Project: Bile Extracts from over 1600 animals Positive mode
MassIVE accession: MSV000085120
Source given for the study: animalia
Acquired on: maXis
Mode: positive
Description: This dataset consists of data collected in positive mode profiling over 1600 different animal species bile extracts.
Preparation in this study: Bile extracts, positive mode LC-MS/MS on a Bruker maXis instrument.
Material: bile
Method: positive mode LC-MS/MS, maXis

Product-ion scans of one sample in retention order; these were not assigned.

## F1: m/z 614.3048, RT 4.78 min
# VERY STRONG, >60%
558.2377
# STRONG, 25-60%
504.3134; 559.2333
# MEDIUM, 5-25%
250.1028; 379.2931; 442.3499; 542.1842; 559.1744; 560.2408; 576.2460; 594.2477; 596.3011; 597.2781; 614.3038

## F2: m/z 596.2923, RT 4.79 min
# VERY STRONG, >60%
596.2908
# STRONG, 25-60%
578.2814
# MEDIUM, 5-25%
147.9971; 526.3017; 542.2667; 560.2741; 561.2681; 579.2718
# WEAK, <5%
350.0885; 542.2100; 543.2581; 544.2761; 558.2549; 580.2994

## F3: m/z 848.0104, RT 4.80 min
# VERY STRONG, >60%
504.3129; 580.3272
# STRONG, 25-60%
505.3167; 522.3250; 562.3165; 581.3277
# MEDIUM, 5-25%
379.2981; 506.3175; 523.3235; 526.2975; 540.3312; 544.3037; 558.3416; 563.3210

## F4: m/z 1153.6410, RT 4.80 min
# VERY STRONG, >60%
580.3296
# STRONG, 25-60%
504.3115; 581.3303
# MEDIUM, 5-25%
505.3112; 522.3195; 558.3523; 562.3104; 582.3281; 596.3040; 602.3137; 1045.5608; 1118.6089; 1135.6187; 1137.6633

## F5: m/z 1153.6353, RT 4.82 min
# VERY STRONG, >60%
580.3277
# STRONG, 25-60%
581.3344
# MEDIUM, 5-25%
504.3175; 522.3240; 523.3340; 540.3302; 542.2625; 558.3527; 562.3176; 596.3003; 602.3179; 1117.6270; 1135.6099; 1137.6741

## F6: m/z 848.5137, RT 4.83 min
# VERY STRONG, >60%
504.3109; 580.3256
# STRONG, 25-60%
505.3125; 522.3214; 562.3220; 581.3290
# MEDIUM, 5-25%
506.3158; 523.3226; 526.2899; 540.3330; 544.3092; 545.3107; 563.3199; 582.3340

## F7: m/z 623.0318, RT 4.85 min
# VERY STRONG, >60%
540.0056; 623.0316
# STRONG, 25-60%
477.9894; 558.0173
# MEDIUM, 5-25%
289.9417; 331.9523; 351.9622; 393.9696; 413.9757; 415.9732; 455.9854; 457.9840; 475.9955; 541.0101

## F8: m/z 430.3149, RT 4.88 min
# VERY STRONG, >60%
430.3187
# STRONG, 25-60%
205.1959; 287.2222
# MEDIUM, 5-25%
125.0954; 133.0999; 139.1100; 144.0992; 149.1295; 191.1795; 223.2034; 251.1989; 269.2042; 325.2362; 353.2300

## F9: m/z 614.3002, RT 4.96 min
# VERY STRONG, >60%
558.2312; 576.2421
# STRONG, 25-60%
577.2501; 594.2559; 612.2689; 614.3024
# MEDIUM, 5-25%
558.1544; 559.2325; 560.2213; 578.2391; 595.2228; 595.2637; 596.2486; 597.2820

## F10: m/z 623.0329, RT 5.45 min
# VERY STRONG, >60%
540.0057; 623.0322
# STRONG, 25-60%
477.9882; 558.0165
# MEDIUM, 5-25%
289.9426; 331.9529; 351.9575; 353.9572; 393.9695; 413.9774; 415.9722; 455.9874; 475.9940; 541.0039

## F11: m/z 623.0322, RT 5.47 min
# VERY STRONG, >60%
540.0063; 623.0332
# STRONG, 25-60%
477.9897; 558.0156
# MEDIUM, 5-25%
289.9420; 331.9545; 351.9571; 393.9701; 413.9751; 415.9716; 455.9859; 457.9813; 475.9920; 541.0076

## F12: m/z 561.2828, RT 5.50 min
# VERY STRONG, >60%
142.9370
# MEDIUM, 5-25%
126.0212; 144.9313; 148.0032; 241.1971; 250.1082; 253.1935; 255.2032; 379.2996; 441.3324; 504.3068; 505.3136; 526.2988; 561.2771

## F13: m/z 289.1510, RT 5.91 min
# VERY STRONG, >60%
184.0720
# STRONG, 25-60%
104.1056; 149.0111; 190.9643; 216.9789
# MEDIUM, 5-25%
112.9847; 136.9299; 167.0266; 184.0240; 198.9611; 228.9753; 240.1056; 244.0178; 246.9886

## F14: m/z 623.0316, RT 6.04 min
# VERY STRONG, >60%
540.0063; 623.0311
# STRONG, 25-60%
477.9913; 558.0123
# MEDIUM, 5-25%
289.9444; 331.9548; 351.9603; 393.9696; 413.9773; 415.9668; 455.9843; 457.9830; 475.9944; 541.0060

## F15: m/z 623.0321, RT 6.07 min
# VERY STRONG, >60%
540.0063; 623.0344
# STRONG, 25-60%
477.9882; 558.0156
# MEDIUM, 5-25%
289.9397; 331.9522; 351.9591; 393.9719; 413.9779; 415.9689; 455.9882; 457.9856; 475.9879; 541.0126

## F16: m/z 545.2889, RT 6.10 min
# VERY STRONG, >60%
142.9385; 545.2883
# MEDIUM, 5-25%
485.2657
# WEAK, <5%
104.1067; 144.9361; 146.9785; 160.9451; 339.2909; 486.2632

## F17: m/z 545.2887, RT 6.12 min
# VERY STRONG, >60%
142.9383; 545.2870
# MEDIUM, 5-25%
184.0727; 485.2617
# WEAK, <5%
104.1099; 144.9339; 146.9654; 147.1156; 160.9496; 339.2857; 485.1895; 486.2507

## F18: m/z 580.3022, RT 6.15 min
# VERY STRONG, >60%
557.2827
# STRONG, 25-60%
539.2638; 558.2875
# MEDIUM, 5-25%
148.0005; 521.2657; 526.2969; 540.2632; 544.3162; 557.1758; 575.2859; 580.2978
# WEAK, <5%
503.2423; 539.1558; 559.2614

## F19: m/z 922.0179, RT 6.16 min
# VERY STRONG, >60%
922.0123
# MEDIUM, 5-25%
400.3471
# WEAK, <5%
112.1135; 222.9254; 264.2877; 344.9293; 363.2528; 401.3352; 465.2934; 545.2131; 546.2955; 677.9599; 765.2092; 827.1699

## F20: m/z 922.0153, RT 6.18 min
# VERY STRONG, >60%
922.0195
# MEDIUM, 5-25%
184.0697; 400.3344
# WEAK, <5%
299.1430; 424.3615; 546.2747; 593.1482; 596.2654; 677.9766

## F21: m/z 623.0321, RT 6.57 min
# VERY STRONG, >60%
540.0043; 623.0274
# STRONG, 25-60%
393.9694; 475.9976; 477.9889; 558.0166
# MEDIUM, 5-25%
289.9422; 329.9580; 331.9534; 351.9592; 413.9746; 415.9683; 455.9867; 541.0049

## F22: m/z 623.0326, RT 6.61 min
# VERY STRONG, >60%
540.0076; 623.0313
# STRONG, 25-60%
477.9875; 558.0182
# MEDIUM, 5-25%
269.9380; 289.9411; 331.9564; 351.9569; 393.9680; 413.9775; 415.9720; 455.9879; 475.9943; 541.0079

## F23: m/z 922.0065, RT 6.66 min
# VERY STRONG, >60%
922.0093
# STRONG, 25-60%
301.1422; 305.2097
# MEDIUM, 5-25%
241.0425; 302.1458; 391.2815; 644.0225
# WEAK, <5%
274.0956; 299.0114; 306.2100; 413.8561; 450.3394; 643.9620; 789.9404

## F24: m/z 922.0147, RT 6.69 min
# VERY STRONG, >60%
922.0161
# STRONG, 25-60%
301.1352
# WEAK, <5%
158.9662; 302.1480; 303.1546; 501.1996; 677.9858; 694.5043; 789.9595

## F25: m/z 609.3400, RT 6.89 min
# VERY STRONG, >60%
609.3391
# MEDIUM, 5-25%
123.1094; 198.8663; 219.8705; 220.8839; 246.0649; 246.9208; 301.1348; 305.1756; 329.1447; 329.2433; 418.9943; 607.3283

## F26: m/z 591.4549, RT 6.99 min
# VERY STRONG, >60%
307.2224
# MEDIUM, 5-25%
307.1647; 308.2149; 309.2142
# WEAK, <5%
191.9618; 221.1779; 241.0608; 265.1789; 301.1310; 307.1301; 308.1667; 309.1290; 315.1056; 345.9654

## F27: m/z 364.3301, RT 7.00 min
# VERY STRONG, >60%
364.3323
# MEDIUM, 5-25%
126.0668; 139.0717; 184.0730; 205.0639; 205.1996; 264.2520; 294.3117; 310.2646
# WEAK, <5%
193.9595; 310.1716

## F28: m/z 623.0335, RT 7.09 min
# VERY STRONG, >60%
540.0085; 623.0330
# STRONG, 25-60%
475.9949; 477.9864; 558.0153
# MEDIUM, 5-25%
289.9434; 331.9534; 351.9616; 393.9680; 413.9748; 415.9706; 455.9879; 457.9857; 541.0003

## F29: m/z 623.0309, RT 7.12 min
# VERY STRONG, >60%
540.0053; 623.0306
# STRONG, 25-60%
477.9908; 558.0175
# MEDIUM, 5-25%
125.9915; 329.9575; 331.9543; 351.9566; 393.9727; 413.9734; 415.9728; 455.9846; 475.9919; 541.0067

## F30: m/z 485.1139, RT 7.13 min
# VERY STRONG, >60%
485.1100
# MEDIUM, 5-25%
225.0700; 227.0421; 228.0218; 263.0378; 301.0541
# WEAK, <5%
285.9411; 299.0547; 300.0642; 341.2888

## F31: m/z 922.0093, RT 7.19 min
# VERY STRONG, >60%
922.0114
# MEDIUM, 5-25%
110.0748; 301.1388; 373.2149; 684.6611; 789.9945
# WEAK, <5%
99.0362; 328.1105; 823.4060

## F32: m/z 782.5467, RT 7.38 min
# VERY STRONG, >60%
184.0730
# STRONG, 25-60%
146.9809
# MEDIUM, 5-25%
184.0353; 185.0801; 208.0689; 337.2497; 462.2658; 465.1989; 723.4958
# WEAK, <5%
97.0808; 126.0169; 463.2642; 722.5490; 782.5502

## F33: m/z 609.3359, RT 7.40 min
# VERY STRONG, >60%
609.3351
# MEDIUM, 5-25%
200.9594
# WEAK, <5%
118.9483; 128.9539; 216.9105; 301.1403; 307.2067; 331.2098; 349.1891; 470.6513; 607.1469; 607.3019

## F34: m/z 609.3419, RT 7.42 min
# VERY STRONG, >60%
609.3417
# MEDIUM, 5-25%
125.0002; 158.9628; 184.0786; 283.2616
# WEAK, <5%
178.0270; 559.2330; 607.3273

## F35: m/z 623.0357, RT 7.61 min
# VERY STRONG, >60%
540.0085; 623.0320
# STRONG, 25-60%
455.9876; 477.9894; 558.0209
# MEDIUM, 5-25%
331.9520; 351.9567; 393.9666; 413.9817; 415.9740; 457.9732; 475.9958; 539.9179; 541.0056

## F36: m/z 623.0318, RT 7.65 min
# VERY STRONG, >60%
540.0052; 623.0339
# STRONG, 25-60%
455.9833; 477.9882; 558.0167
# MEDIUM, 5-25%
289.9423; 329.9583; 331.9592; 351.9585; 393.9687; 413.9822; 415.9683; 475.9915; 541.0107

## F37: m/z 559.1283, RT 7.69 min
# VERY STRONG, >60%
559.1271
# MEDIUM, 5-25%
250.1128; 504.3257
# WEAK, <5%
125.0724; 126.0167; 142.9575; 145.1142; 158.9680; 162.0516; 171.1164; 213.1684; 214.1640; 357.2271; 380.3047

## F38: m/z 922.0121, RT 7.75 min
# VERY STRONG, >60%
922.0114
# MEDIUM, 5-25%
146.9825; 158.9628; 226.9503; 256.8324; 301.1357; 304.9471; 599.4475; 602.2900; 789.9930
# WEAK, <5%
135.0086; 254.8973

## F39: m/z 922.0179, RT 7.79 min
# VERY STRONG, >60%
922.0112
# MEDIUM, 5-25%
200.9498; 216.9143; 226.9570; 260.9513; 291.9142; 301.1372; 455.1721; 456.8419; 512.8245; 564.6780; 570.6924; 684.6627
# WEAK, <5%
335.8692

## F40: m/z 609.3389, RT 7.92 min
# VERY STRONG, >60%
609.3393
# MEDIUM, 5-25%
135.0012; 158.9705; 200.9518; 226.9512; 283.2606; 607.2867; 607.3294
# WEAK, <5%
238.1958; 254.2626; 264.0249; 301.1377; 307.8045; 329.3448

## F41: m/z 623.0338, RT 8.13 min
# VERY STRONG, >60%
540.0063; 623.0266
# STRONG, 25-60%
393.9673; 455.9846; 475.9911; 477.9892
# MEDIUM, 5-25%
125.9892; 289.9403; 331.9510; 351.9606; 413.9748; 415.9720; 541.0043; 558.0171

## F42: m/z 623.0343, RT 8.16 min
# VERY STRONG, >60%
540.0085; 623.0361
# STRONG, 25-60%
393.9713; 477.9861; 558.0171
# MEDIUM, 5-25%
289.9424; 290.9323; 331.9536; 351.9553; 413.9765; 415.9722; 455.9771; 475.9893; 541.0052

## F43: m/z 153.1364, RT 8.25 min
# VERY STRONG, >60%
153.1377
# MEDIUM, 5-25%
96.0756; 97.0741; 111.0896; 125.1089
# WEAK, <5%
106.0690; 126.1054; 137.1050

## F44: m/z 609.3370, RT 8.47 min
# VERY STRONG, >60%
200.9515; 609.3390
# MEDIUM, 5-25%
134.9999; 216.9139; 249.2473; 283.2566; 606.7119; 607.3559
# WEAK, <5%
161.1195; 184.0697; 218.9213; 254.1539; 255.2150; 427.3225

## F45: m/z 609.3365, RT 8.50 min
# VERY STRONG, >60%
200.9516; 609.3378
# STRONG, 25-60%
283.2616
# MEDIUM, 5-25%
104.1108; 158.9607; 184.0729; 216.9217; 218.9162; 226.9542; 284.2643; 285.2202; 336.9200; 393.2896; 607.3174

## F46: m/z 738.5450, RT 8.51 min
# VERY STRONG, >60%
738.5476
# STRONG, 25-60%
184.0733
# MEDIUM, 5-25%
146.9801; 158.9627; 185.0720; 200.9538; 216.9223; 226.9503
# WEAK, <5%
300.8986; 352.9046; 410.8468; 427.3070; 558.5148; 735.5554

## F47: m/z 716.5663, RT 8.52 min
# VERY STRONG, >60%
264.2687
# STRONG, 25-60%
184.0728
# MEDIUM, 5-25%
200.9555; 252.2656; 265.2147; 265.2722; 282.2776; 518.4442; 518.4944; 519.4779; 536.4924
# WEAK, <5%
218.9157; 272.2516; 283.2787

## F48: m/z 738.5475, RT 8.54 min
# VERY STRONG, >60%
184.0703; 738.5482
# MEDIUM, 5-25%
146.9764; 158.9663; 176.0520; 185.0418; 186.0630; 200.9533; 216.9238; 218.9223; 226.9469; 320.2976; 336.9257; 342.8691

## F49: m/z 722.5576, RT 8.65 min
# VERY STRONG, >60%
722.5536
# MEDIUM, 5-25%
184.0701
# WEAK, <5%
107.9292; 125.1055; 185.0675; 200.9165; 200.9473; 203.0502; 216.9257; 226.9390; 441.2999; 542.4924; 560.5144; 561.4279

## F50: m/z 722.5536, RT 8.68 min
# VERY STRONG, >60%
722.5536
# WEAK, <5%
184.0754; 200.9477; 203.0513; 216.9274; 226.9304; 226.9586; 542.4797; 560.4666; 560.5161

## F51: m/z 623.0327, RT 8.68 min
# VERY STRONG, >60%
540.0042; 623.0314
# STRONG, 25-60%
477.9880; 558.0133
# MEDIUM, 5-25%
158.9648; 216.9212; 289.9372; 329.9588; 331.9536; 393.9675; 413.9699; 415.9769; 455.9793; 475.9913

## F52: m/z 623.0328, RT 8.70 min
# VERY STRONG, >60%
540.0075; 623.0323
# STRONG, 25-60%
477.9881; 558.0161
# MEDIUM, 5-25%
226.9537; 331.9500; 351.9575; 393.9658; 413.9731; 415.9627; 455.9932; 457.9763; 475.9971; 541.0099

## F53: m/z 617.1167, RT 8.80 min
# VERY STRONG, >60%
617.1194
# STRONG, 25-60%
216.9224
# MEDIUM, 5-25%
158.9116; 158.9681; 159.9648; 162.0455; 206.8911; 208.8798; 218.9198; 226.9404; 268.0540; 299.0652; 478.0031; 540.0073

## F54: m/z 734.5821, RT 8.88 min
# VERY STRONG, >60%
184.0710
# MEDIUM, 5-25%
158.9619; 185.0769; 200.9502; 216.9193; 226.9519; 328.9110; 394.8870
# WEAK, <5%
206.8961; 218.9202; 258.9145; 270.9762; 336.9137; 429.3311

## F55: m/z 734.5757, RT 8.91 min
# VERY STRONG, >60%
184.0730
# MEDIUM, 5-25%
184.0275; 185.0766; 200.9502; 216.9221; 218.9137; 226.9537
# WEAK, <5%
258.9772; 310.9226; 326.9002; 390.9779; 394.8911; 412.8544; 429.3196

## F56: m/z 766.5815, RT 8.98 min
# VERY STRONG, >60%
766.5831
# MEDIUM, 5-25%
146.9828; 158.9633; 165.0132; 177.0711; 184.0694; 200.9515; 206.8897; 208.8914; 216.9247; 218.9091; 226.9500; 241.0645; 260.9533

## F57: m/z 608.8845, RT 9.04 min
# VERY STRONG, >60%
200.9494; 216.9270
# STRONG, 25-60%
218.9148; 226.9529; 283.2630; 336.9229
# MEDIUM, 5-25%
158.9568; 208.8951; 210.8768; 242.8481; 266.8490; 268.9425; 270.9796; 301.1437

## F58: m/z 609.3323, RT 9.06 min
# VERY STRONG, >60%
609.3367
# STRONG, 25-60%
200.9514
# MEDIUM, 5-25%
134.9982; 158.9594; 163.0285; 198.8573; 216.9228; 218.9135; 226.9527; 268.9300; 283.2571; 284.2732; 336.9257; 357.0426

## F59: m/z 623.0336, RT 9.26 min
# VERY STRONG, >60%
540.0037; 623.0363
# STRONG, 25-60%
455.9837; 477.9899
# MEDIUM, 5-25%
158.9650; 226.9533; 289.9437; 331.9481; 333.9522; 351.9634; 393.9731; 475.9945; 478.9836; 558.0110

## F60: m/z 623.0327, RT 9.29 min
# VERY STRONG, >60%
540.0076; 623.0309
# STRONG, 25-60%
226.9517; 393.9587; 455.9801; 475.9958; 477.9652; 477.9944; 558.0130
# MEDIUM, 5-25%
158.9621; 216.9260; 331.9519; 415.9833; 475.9313

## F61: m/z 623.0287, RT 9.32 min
# VERY STRONG, >60%
226.9529; 540.0043; 623.0355
# STRONG, 25-60%
158.9638; 216.9192; 413.9797; 477.9887; 557.9939; 558.0294
# MEDIUM, 5-25%
200.9459; 331.9384; 455.9897; 475.9933; 541.0084

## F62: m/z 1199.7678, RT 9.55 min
# VERY STRONG, >60%
1199.7729
# MEDIUM, 5-25%
158.9674; 216.9212; 218.9122; 226.9520; 270.9754; 352.8847; 847.5724
# WEAK, <5%
216.9014; 294.9387; 410.8615; 784.8065; 794.6356; 1197.7610

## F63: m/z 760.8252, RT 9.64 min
# VERY STRONG, >60%
226.9505
# STRONG, 25-60%
158.9651; 216.9219
# MEDIUM, 5-25%
184.0727; 200.9492; 218.9219; 223.0631; 226.9168; 264.2636; 265.2598; 294.9404; 352.8946; 362.9181; 420.8777

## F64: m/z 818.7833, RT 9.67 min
# VERY STRONG, >60%
216.9229; 226.9512
# STRONG, 25-60%
218.9154
# MEDIUM, 5-25%
135.0021; 158.9600; 200.9457; 268.9632; 284.8709; 284.9115; 342.8730; 352.8997; 410.8467; 412.8530; 420.8634

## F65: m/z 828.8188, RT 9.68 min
# VERY STRONG, >60%
226.9525
# STRONG, 25-60%
216.9213; 352.8996
# MEDIUM, 5-25%
158.9601; 176.0698; 200.9487; 218.8991; 218.9209; 294.9334; 354.8824; 362.9275; 420.8839; 422.8892; 787.4667

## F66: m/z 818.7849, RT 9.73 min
# VERY STRONG, >60%
216.9211; 226.9508
# MEDIUM, 5-25%
158.9608; 200.9492; 206.8862; 218.9253; 274.8712; 294.9415; 342.8654; 344.8584; 352.8912; 412.8487; 420.8916; 430.9066

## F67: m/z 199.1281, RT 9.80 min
# VERY STRONG, >60%
181.1140
# STRONG, 25-60%
169.0772
# MEDIUM, 5-25%
95.0550; 97.0626; 111.0516; 123.0386; 153.0479; 154.1525; 160.0943; 171.0536; 182.1110

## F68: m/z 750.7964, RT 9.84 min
# VERY STRONG, >60%
216.9230; 226.9520
# STRONG, 25-60%
218.9167
# MEDIUM, 5-25%
158.9618; 161.0172; 200.9516; 206.8864; 208.8844; 274.8867; 342.8742; 344.8620; 352.8993; 412.8368; 559.5282

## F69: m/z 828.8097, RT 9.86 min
# VERY STRONG, >60%
226.9512
# STRONG, 25-60%
216.9209
# MEDIUM, 5-25%
158.9618; 200.9556; 216.8776; 218.9024; 218.9233; 294.9378; 352.8902; 362.9180; 362.9408; 420.8824; 498.8701
# WEAK, <5%
422.8806

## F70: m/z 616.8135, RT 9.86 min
# VERY STRONG, >60%
216.9212; 226.9478
# STRONG, 25-60%
218.9207
# MEDIUM, 5-25%
158.9635; 206.8930; 216.8792; 226.8954; 227.9581; 274.8774; 284.9171; 342.8528; 352.8915; 420.9416; 615.1464

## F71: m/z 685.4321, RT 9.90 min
# VERY STRONG, >60%
685.4326
# WEAK, <5%
216.9232

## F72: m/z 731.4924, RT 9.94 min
# VERY STRONG, >60%
687.4386
# STRONG, 25-60%
686.4376
# MEDIUM, 5-25%
134.9998; 200.9497; 216.9236; 226.9337; 226.9513; 615.4665; 615.4966; 665.5315; 687.2670; 687.3354; 688.4214; 688.4742

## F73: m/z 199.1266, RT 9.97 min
# VERY STRONG, >60%
181.1156
# MEDIUM, 5-25%
101.0254; 136.0459; 137.0481; 143.0573; 169.0422; 169.0740; 171.0723; 173.0295; 181.0844; 182.1171; 183.1119

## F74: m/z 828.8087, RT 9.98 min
# VERY STRONG, >60%
216.9234; 226.9510
# STRONG, 25-60%
352.8958
# MEDIUM, 5-25%
158.9623; 270.9740; 284.9104; 294.9287; 354.8781; 362.9215; 420.8845; 430.9131; 824.6708; 825.6321; 825.6719

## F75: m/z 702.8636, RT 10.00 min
# VERY STRONG, >60%
226.9510
# STRONG, 25-60%
158.9626
# MEDIUM, 5-25%
176.0679; 294.9427; 362.9214
# WEAK, <5%
134.9990; 155.0159; 176.0488; 216.9189; 227.9459; 264.8263; 294.9093; 304.9682; 430.9116

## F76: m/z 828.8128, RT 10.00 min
# VERY STRONG, >60%
226.9493
# STRONG, 25-60%
216.9240
# MEDIUM, 5-25%
134.9952; 158.9612; 200.9579; 216.8741; 218.9200; 294.9338; 352.8997; 354.8937; 362.9142; 420.8694; 824.6216; 826.6558

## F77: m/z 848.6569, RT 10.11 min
# VERY STRONG, >60%
848.6566
# STRONG, 25-60%
226.9516
# MEDIUM, 5-25%
135.0018; 176.0664; 185.1120; 352.8867
# WEAK, <5%
190.9181; 256.9566; 312.0462; 369.9851; 430.8859; 468.9849; 546.7863; 845.8708

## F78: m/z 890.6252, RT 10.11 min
# VERY STRONG, >60%
822.6384; 823.6530
# STRONG, 25-60%
226.9534
# MEDIUM, 5-25%
158.9611; 200.9503; 216.9244; 218.9174; 270.9895; 352.8974; 410.8325; 412.8553; 822.5303; 823.5043; 824.6472

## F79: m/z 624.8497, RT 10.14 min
# VERY STRONG, >60%
226.9501; 622.0297
# STRONG, 25-60%
158.9647; 216.9240
# MEDIUM, 5-25%
158.9219; 218.9241; 331.9399; 354.8864; 393.9663; 477.9740; 540.0121; 558.0279; 622.9875; 623.0264

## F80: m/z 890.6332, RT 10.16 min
# VERY STRONG, >60%
822.6421
# STRONG, 25-60%
216.9243; 226.9494; 823.6510
# MEDIUM, 5-25%
158.9620; 218.9221; 294.9299; 352.8989; 412.8361; 420.8801; 553.4572; 822.4634; 823.5767; 824.6248

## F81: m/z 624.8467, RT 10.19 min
# VERY STRONG, >60%
622.0288
# STRONG, 25-60%
158.9635; 216.9221; 226.9507
# MEDIUM, 5-25%
218.9200; 264.2707; 294.9402; 352.8831; 415.9823; 476.0002; 540.0110; 558.0060; 622.9513; 623.0408

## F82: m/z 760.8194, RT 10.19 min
# VERY STRONG, >60%
216.9220; 226.9490
# STRONG, 25-60%
158.9651
# MEDIUM, 5-25%
200.9539; 217.9260; 218.9158; 227.9568; 284.9041; 352.8919; 354.8812; 362.9379; 420.8200; 420.8829; 422.8856

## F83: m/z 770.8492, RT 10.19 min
# VERY STRONG, >60%
226.9497
# MEDIUM, 5-25%
158.9625; 216.9130; 226.8994; 294.9402; 362.8971; 430.9000; 632.4778; 632.5417
# WEAK, <5%
200.9500; 241.0720; 553.4277; 633.5576; 634.5558

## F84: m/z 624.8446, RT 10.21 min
# VERY STRONG, >60%
622.0278
# STRONG, 25-60%
158.9649; 216.9262; 226.9494
# MEDIUM, 5-25%
218.9191; 264.2651; 477.9885; 540.0002; 621.9370; 623.0352
# WEAK, <5%
135.0023; 288.9965; 415.9796; 558.0074

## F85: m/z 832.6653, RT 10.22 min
# VERY STRONG, >60%
832.6711
# STRONG, 25-60%
226.9481
# MEDIUM, 5-25%
158.9630; 216.9240; 218.9152; 294.9433; 354.9026; 362.9294; 420.8912
# WEAK, <5%
195.0918; 203.0482; 294.9119; 352.8990; 430.9038

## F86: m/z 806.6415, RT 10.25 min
# VERY STRONG, >60%
806.6514
# STRONG, 25-60%
226.9533
# MEDIUM, 5-25%
135.0018; 158.9606; 175.0362; 200.9544; 216.9215; 218.9102; 264.2647; 270.9744; 294.9449; 326.8958; 447.9341; 684.6005

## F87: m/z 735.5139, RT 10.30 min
# VERY STRONG, >60%
667.5322
# STRONG, 25-60%
668.5353
# MEDIUM, 5-25%
158.9701; 200.9459; 216.9168; 226.9482; 667.3866; 668.4302; 669.5372
# WEAK, <5%
134.9895; 135.0096; 176.0669; 270.9717; 667.3013

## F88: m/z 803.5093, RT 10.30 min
# VERY STRONG, >60%
667.5252
# STRONG, 25-60%
226.9505; 668.5361
# MEDIUM, 5-25%
158.9645; 176.0612; 200.9538; 216.9203; 226.9159; 268.9625; 270.9760; 430.9233; 667.4225; 668.4003; 669.5489

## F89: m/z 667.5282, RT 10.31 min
# VERY STRONG, >60%
311.2927
# MEDIUM, 5-25%
120.9703; 132.9891; 158.9625; 200.9529; 226.9477; 256.9515; 270.9732; 309.2740; 312.2526; 312.2993
# WEAK, <5%
216.9029; 339.3150; 392.9727

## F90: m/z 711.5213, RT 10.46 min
# VERY STRONG, >60%
643.5253
# STRONG, 25-60%
644.5278
# MEDIUM, 5-25%
100.9154; 158.9661; 207.0776; 218.9206; 226.9507; 243.9431; 270.9670; 447.9026; 493.8990; 643.4132; 645.5092; 707.5863

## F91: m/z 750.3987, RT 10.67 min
# VERY STRONG, >60%
709.3796
# STRONG, 25-60%
710.3806; 711.3805
# MEDIUM, 5-25%
226.9555; 709.2659; 712.3810
# WEAK, <5%
158.9668; 200.9574; 216.9231; 270.9759; 695.3557; 710.2390; 711.2445; 713.3876
